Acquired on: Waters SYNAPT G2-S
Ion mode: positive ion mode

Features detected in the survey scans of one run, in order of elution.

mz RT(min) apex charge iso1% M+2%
171.1494 0.63 8.3e3 - - -
104.1071 0.71 1.9e4 - - -
118.0865 0.77 8.3e5 1 5 -
203.0523 0.77 8.3e4 - - -
162.1124 0.77 5.5e4 1 7 -
201.9332 0.77 3.0e4 - - -
156.0420 0.77 1.7e4 - - -
365.1037 0.77 1.6e4 - - -
140.0682 0.77 1.2e4 - - -
169.9856 0.77 1.1e4 - - -
103.0390 0.77 3.8e3 - - -
116.0706 0.77 3.2e3 - - -
186.1060 0.85 2.3e4 - - -
144.1018 0.85 1.9e4 - - -
230.0958 0.85 1.5e4 - - -
137.0461 0.91 9.2e5 - - -
158.1176 0.91 4.9e4 - - -
119.0353 0.91 2.5e4 - - -
330.0719 0.91 2.3e4 - - -
613.1556 0.91 1.1e4 - - -
139.0507 0.91 4.8e3 - - -
160.0307 0.91 3.1e3 - - -
135.0300 0.91 3.0e3 - - -
134.0793 0.91 2.9e3 - - -
133.0318 0.99 3.0e3 - - -
181.0094 0.99 2.7e3 - - -
130.0499 1.04 5.3e3 - - -
177.9921 1.04 4.2e3 - - -
128.9858 1.04 4.0e3 - - -
133.9659 1.04 3.9e3 - - -
205.9872 1.04 3.7e3 - - -
130.9662 1.04 3.4e3 - - -
233.9819 1.04 3.2e3 - - -
110.9759 1.04 3.1e3 - - -
191.9726 1.04 2.9e3 - - -
153.0407 1.10 1.1e5 1 6 1
136.0141 1.10 2.5e4 1 7 -
136.0757 1.10 1.7e4 1 11 -
119.0493 1.10 1.1e4 1 7 -
165.0544 1.10 9.1e3 1 8 -
